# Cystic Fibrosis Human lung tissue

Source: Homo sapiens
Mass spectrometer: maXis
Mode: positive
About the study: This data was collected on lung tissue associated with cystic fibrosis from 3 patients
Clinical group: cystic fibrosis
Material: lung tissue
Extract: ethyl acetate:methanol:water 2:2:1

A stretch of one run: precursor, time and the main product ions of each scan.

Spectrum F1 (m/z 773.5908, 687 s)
124.999  2
184.073  100
185.075  10
769.595  3
770.607  21
771.607  14
773.591  7

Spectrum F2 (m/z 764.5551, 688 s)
124.999  6
146.982  17
166.064  3
184.073  100
185.078  4
561.524  5
583.508  2
625.519  3
707.501  7
708.512  4
744.588  4
760.585  3
761.591  4
762.600  10
764.562  7

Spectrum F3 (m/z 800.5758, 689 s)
146.981  11
149.025  10
184.073  100
185.076  9
186.076  7
391.276  7
413.267  13
414.270  4
443.259  3
707.497  4
767.563  5
768.566  4
770.598  4
796.511  4
796.609  9
797.621  14
798.603  17

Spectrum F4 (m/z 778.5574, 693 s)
124.999  7
146.981  19
164.011  6
184.073  100
185.072  6
307.297  4
361.274  9
371.307  4
389.304  4
392.295  5
413.272  4
591.429  4
592.450  3
756.559  6
766.569  6
767.577  3
770.602  4
774.511  10
774.550  12
774.630  6
775.536  9
775.640  7
776.562  7
778.550  9

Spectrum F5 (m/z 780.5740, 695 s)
119.085  2
125.001  4
146.982  18
184.073  100
185.076  4
239.234  3
361.276  3
387.292  4
392.298  3
551.495  2
577.513  5
599.503  3
637.558  3
734.574  4
756.549  7
757.559  4
773.512  2
776.542  3
778.556  4
778.573  8
780.585  8

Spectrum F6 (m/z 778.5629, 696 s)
125.002  4
146.983  18
164.007  5
184.072  100
185.073  4
361.267  5
387.285  7
392.286  3
573.481  4
577.514  6
578.519  4
599.496  5
637.545  5
723.538  6
724.498  4
756.550  4
757.553  5
760.585  4
774.519  8
774.636  7
775.545  8
775.615  8
776.555  6

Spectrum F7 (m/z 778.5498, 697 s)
124.999  7
135.122  4
146.982  21
164.009  5
175.144  3
184.072  100
185.076  8
186.070  4
361.268  5
387.284  9
388.287  4
551.491  4
577.518  6
599.499  6
718.568  4
724.521  3
734.576  6
735.571  3
756.556  6
760.588  4
761.599  4
770.586  5
774.526  11
774.613  5
774.634  4
775.544  12
775.636  5
776.553  6

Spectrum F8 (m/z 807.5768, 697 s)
184.073  100
185.074  4

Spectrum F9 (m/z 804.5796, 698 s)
146.981  20
184.071  100
649.524  7
650.511  7
745.588  5
756.535  7
782.569  15
783.572  6
801.532  6
802.603  9
804.572  5

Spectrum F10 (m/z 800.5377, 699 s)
125.001  3
146.982  15
184.072  100
185.073  9
649.493  3
723.482  4
756.553  4
760.583  5
761.591  7
782.554  8
783.571  5
792.589  4
796.518  3
796.614  9
797.523  4
797.628  6
798.593  17
800.539  9

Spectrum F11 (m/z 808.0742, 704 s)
184.074  100
185.076  4

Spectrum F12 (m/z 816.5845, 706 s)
124.999  6
146.979  3
184.072  100
185.076  14
186.076  4
337.268  5
339.289  2
340.288  3
361.268  5
629.546  3
760.572  3
761.601  3
782.574  3
812.608  10
813.600  7
813.681  15
814.678  10
816.583  7

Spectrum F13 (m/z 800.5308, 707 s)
146.981  11
167.981  3
184.071  100
185.073  13
194.998  6
489.227  3
599.500  5
600.512  3
617.450  3
649.513  4
734.573  4
756.552  5
760.579  13
761.579  3
763.585  3
782.555  9
783.580  9
784.558  3
784.593  6
796.615  11
797.619  9
798.573  8
798.613  8

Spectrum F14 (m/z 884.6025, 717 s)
184.070  5
283.015  4
625.517  9
782.565  4
850.553  7
851.552  5
881.508  9
882.545  5
884.603  100

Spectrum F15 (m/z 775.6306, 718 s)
124.997  4
146.982  9
166.062  2
184.072  100
185.074  8
186.077  2
591.532  2
593.432  3
630.540  2
756.545  3
760.581  9
761.584  5
762.580  3
763.589  2
771.597  7
772.593  4
773.607  5
775.626  4

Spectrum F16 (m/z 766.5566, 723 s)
125.000  3
146.981  5
184.072  100
185.075  20
186.075  10
187.079  3
311.257  8
339.288  3
340.294  3
573.466  2
599.510  3
629.544  2
756.550  4
757.550  2
761.589  3
762.589  36
763.593  16
764.594  6
766.562  4

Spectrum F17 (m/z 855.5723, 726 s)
124.999  7
146.981  16
184.073  100
185.075  8
283.018  13
575.497  21
576.519  12
577.502  6
600.505  9
675.535  12
676.529  6
724.533  6
725.491  10
783.577  12
784.553  12
851.567  11
852.546  10
853.575  6
855.566  20

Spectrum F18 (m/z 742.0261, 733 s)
131.085  5
146.983  10
184.074  100
185.076  7
441.221  7
549.484  8
550.508  8
573.479  6
599.500  8
679.524  6
700.485  17
701.486  8
734.549  6
735.572  5
738.503  7
739.494  5

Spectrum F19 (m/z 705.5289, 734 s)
125.000  8
184.072  100
185.076  8
266.281  5
313.273  8
339.288  12
364.258  4
365.267  5
390.270  4
561.524  8
562.532  4
701.497  5
702.514  13
703.529  6
705.519  24

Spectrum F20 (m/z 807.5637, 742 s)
124.999  2
146.982  8
184.071  100
185.074  4
599.501  2
603.535  4
620.460  2
625.512  9
626.514  4
749.505  8
750.504  3
760.590  2
761.572  3
782.567  4
804.543  5
805.549  6
807.570  3

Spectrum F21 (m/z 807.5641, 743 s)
125.001  4
146.980  12
184.072  100
185.075  6
599.500  2
603.532  6
620.454  3
623.503  2
624.501  3
625.511  9
626.520  7
749.507  5
750.509  6
760.597  2
761.595  3
782.567  4
803.531  3
804.542  8
805.548  3
807.559  3

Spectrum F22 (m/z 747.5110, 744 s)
125.002  7
146.982  10
184.071  100
185.074  13
576.503  6
704.525  6
706.526  6
726.493  12
734.553  8
744.477  5
744.590  10
745.594  17
747.515  7

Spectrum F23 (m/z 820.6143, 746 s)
184.073  100
185.076  10
339.286  12
363.286  5
756.540  8
760.580  18
762.595  6
782.569  6
818.602  7

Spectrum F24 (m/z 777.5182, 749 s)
124.998  3
184.072  100
185.074  3

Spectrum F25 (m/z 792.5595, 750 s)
95.090  4
125.001  4
146.981  15
184.072  100
185.075  9
195.001  8
198.969  6
265.250  3
521.448  3
577.509  5
599.502  5
601.521  24
602.519  10
603.520  5
604.535  5
667.432  4
722.548  8
723.543  5
726.495  6
733.548  5
760.593  5
780.553  4
781.545  4
782.556  6
783.562  5
788.603  19
789.608  17
790.595  6

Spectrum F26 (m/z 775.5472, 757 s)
125.004  4
146.982  6
166.061  3
184.073  100
185.077  4
265.251  3
281.051  3
339.287  17
340.292  7
355.067  3
371.107  3
577.516  4
726.498  3
760.582  8
761.589  6
762.593  3
771.600  4
772.520  5
772.604  2
773.557  4
773.606  4

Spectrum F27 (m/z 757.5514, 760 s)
184.073  100
185.075  3

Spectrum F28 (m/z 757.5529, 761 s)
125.001  2
184.073  100
185.076  4

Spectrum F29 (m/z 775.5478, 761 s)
124.998  5
146.981  11
184.073  100
185.077  8
314.280  4
339.287  27
340.290  9
433.226  5
599.497  4
723.487  5
753.505  4
756.562  5
760.591  10
761.587  12
771.516  5
772.526  7
772.606  4
773.535  4
773.622  4

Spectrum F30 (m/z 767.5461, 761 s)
146.981  13
184.073  100
185.075  11
186.073  5
195.001  8
313.271  23
314.273  4
339.287  44
340.289  16
341.298  6
389.310  6
433.226  7
569.458  4
575.505  11
576.513  9
577.510  6
629.551  7
708.497  4
723.476  5
724.487  6
726.505  6
750.525  6
752.524  10
753.520  6
756.553  5
760.587  8
763.589  8
764.603  5

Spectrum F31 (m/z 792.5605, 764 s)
146.980  5
163.145  4
184.072  64
185.072  9
186.075  4
339.285  100
340.289  20
341.297  5
600.499  4
601.516  19
602.524  7
603.521  3
605.548  3
723.486  3
726.489  4
752.518  4
756.539  4
757.546  5
758.522  4
760.590  4
775.541  4
782.560  9
783.564  9
788.596  12
789.603  9
790.541  3
790.606  6
792.568  7

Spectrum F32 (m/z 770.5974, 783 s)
146.982  14
184.072  100
185.075  16
195.004  44
226.947  5
265.251  6
339.291  6
573.479  6
577.518  40
578.519  31
579.524  10
599.500  5
600.509  13
627.520  5
629.568  5
723.501  6
752.517  9
753.528  9
756.557  17
757.573  6
760.578  9
761.594  10
762.572  5
767.462  6
767.504  8
768.484  12
768.579  9
770.607  15

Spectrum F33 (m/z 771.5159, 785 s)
146.981  13
149.126  6
176.990  6
184.072  100
185.070  10
195.001  49
226.946  9
239.237  7
313.273  5
315.267  7
573.490  5
577.518  12
578.521  21
579.525  16
599.487  6
600.507  7
629.545  5
730.532  6
752.517  7
753.498  5
753.550  8
756.551  12
760.590  18
761.596  8
767.472  5
768.570  5
769.487  7
771.517  45

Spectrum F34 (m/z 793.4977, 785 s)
125.001  8
146.981  25
184.073  100
185.077  10
195.000  6
198.974  25
216.991  9
339.285  25
341.301  6
601.517  6
603.533  12
604.537  10
649.525  15
650.516  8
655.568  7
656.552  8
752.516  7
756.558  8
760.581  8
761.583  9
780.549  8
782.566  19
783.573  8
784.565  6
789.615  6
790.515  7
790.602  5
793.494  32

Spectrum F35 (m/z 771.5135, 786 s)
109.102  5
146.982  16
184.072  100
185.076  15
186.074  5
195.002  43
198.975  5
361.263  6
577.517  14
578.521  37
579.520  13
580.553  5
630.532  5
752.504  10
756.546  11
757.551  11
758.566  7
760.578  11
761.587  7
768.580  8
769.530  5
769.579  5
771.511  59

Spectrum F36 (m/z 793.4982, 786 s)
146.980  29
166.067  6
176.987  7
184.072  100
185.076  17
198.972  27
313.280  6
339.285  12
577.516  6
603.532  21
604.536  10
625.521  7
649.521  17
655.555  8
656.570  7
752.532  6
753.508  9
756.542  11
760.598  7
780.551  9
781.550  7
782.563  14
783.570  13
786.601  6
789.620  7
790.556  6
791.521  9
793.492  38

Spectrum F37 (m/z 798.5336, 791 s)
146.980  23
149.130  7
184.072  100
185.072  10
195.000  17
198.969  8
459.240  6
603.515  8
605.542  7
619.465  5
625.499  5
655.557  21
656.579  9
760.587  7
782.561  14
783.554  7
786.609  6
794.610  5
795.505  6
795.605  8
796.539  6
796.605  17
798.540  18

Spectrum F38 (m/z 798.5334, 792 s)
124.997  5
146.984  18
184.072  100
185.076  6
195.001  28
198.972  6
577.527  5
604.530  8
605.550  8
619.470  7
620.466  7
655.567  16
656.563  8
657.582  5
726.511  6
752.534  6
761.588  6
782.560  14
783.550  9
786.596  5
787.611  6
795.605  5
796.602  20
798.533  19

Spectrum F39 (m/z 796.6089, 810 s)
124.999  9
135.113  7
146.981  18
184.072  100
185.075  9
185.986  6
194.999  23
198.973  7
265.247  5
339.287  7
341.291  8
603.532  9
604.531  15
605.527  8
625.528  7
655.556  12
656.567  7
780.547  5
787.608  6
793.492  33
794.495  14
794.598  28
796.614  36

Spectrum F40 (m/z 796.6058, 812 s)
146.984  6
163.149  5
184.071  100
185.074  6
195.001  39
198.970  9
265.244  5
339.285  12
577.507  6
603.524  19
604.532  22
605.529  10
655.570  17
756.550  5
782.561  12
783.569  5
792.499  7
793.499  22
794.494  9
794.595  17
796.606  21

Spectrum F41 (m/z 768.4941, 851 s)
109.103  8
146.981  9
147.114  6
158.965  9
164.008  7
167.977  18
184.073  100
185.990  11
226.951  32
265.245  9
339.290  8
349.215  6
362.921  8
430.916  8
498.903  15
577.521  6
625.517  32
626.520  14
627.515  6
725.465  8
725.557  11
726.569  10
752.528  6
756.556  10
760.581  6
765.525  7
766.539  19
768.494  72

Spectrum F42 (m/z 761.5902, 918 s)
125.001  3
184.073  100
185.077  6
186.075  3
757.560  2
758.569  2
761.591  10

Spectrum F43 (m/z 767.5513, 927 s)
124.999  3
146.984  5
184.073  100
185.074  10
569.441  3
595.469  4
625.518  4
626.517  3
647.498  3
666.465  2
667.482  2
703.571  2
720.462  4
725.560  5
726.566  3
730.530  3
752.520  3
756.560  3
757.570  5
758.553  5
760.582  2
763.585  5
764.551  16
765.561  14
767.555  14

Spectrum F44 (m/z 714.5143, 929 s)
125.002  8
184.072  100
575.503  10
576.496  5
703.575  8
711.549  5

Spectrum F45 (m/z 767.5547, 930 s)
124.999  3
146.982  8
164.008  5
184.073  100
185.074  7
542.485  2
569.456  2
584.455  4
595.469  2
621.496  3
622.500  3
625.513  5
666.472  3
667.485  3
707.462  4
708.481  3
725.549  10
726.555  6
727.551  3
752.509  12
753.532  5
756.563  6
761.569  3
764.557  15
765.562  12
767.545  5

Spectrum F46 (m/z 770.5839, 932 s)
109.103  5
125.001  7
146.984  6
164.009  4
167.980  4
184.073  100
185.078  5
185.985  4
226.018  3
570.462  4
625.514  4
631.514  4
725.551  5
726.555  5
730.524  6
752.523  6
753.499  3
753.541  4
756.553  6
760.591  4
766.560  4
767.571  6
768.487  18
768.565  10

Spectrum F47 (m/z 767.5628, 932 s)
146.980  11
184.073  100
185.075  5
186.075  5
542.500  8
543.495  2
569.437  2
577.500  3
583.486  3
621.484  3
625.522  5
666.485  4
667.475  3
725.563  6
726.494  2
726.547  7
730.531  3
731.546  2
734.562  2
752.524  8
753.513  4
756.552  5
760.548  3
763.582  3
764.554  13
765.558  5
767.571  8

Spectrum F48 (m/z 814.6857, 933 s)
98.986  3
125.002  5
146.985  2
184.073  100
185.076  8
186.073  5
756.553  3
804.555  5
810.589  8
811.589  3
811.669  3
812.615  27
814.688  8

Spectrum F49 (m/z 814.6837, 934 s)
125.001  4
146.984  6
184.072  100
185.077  9
186.075  2
810.599  3
811.596  5
812.612  19
814.685  10

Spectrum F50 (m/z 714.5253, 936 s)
124.999  6
184.072  100
185.077  7
575.499  18
576.500  10
703.566  6
712.497  6
714.532  15

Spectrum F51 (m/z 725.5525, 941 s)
119.088  8
131.087  4
146.981  15
159.118  5
184.072  20
203.178  5
266.284  10
267.281  3
279.267  5
280.266  4
330.277  4
361.273  36
362.271  9
363.277  6
364.260  32
365.265  6
366.269  4
484.282  7
503.474  4
503.507  4
520.508  4
542.492  37
543.492  11
583.505  22
584.511  7
666.477  5
667.476  6
725.554  100
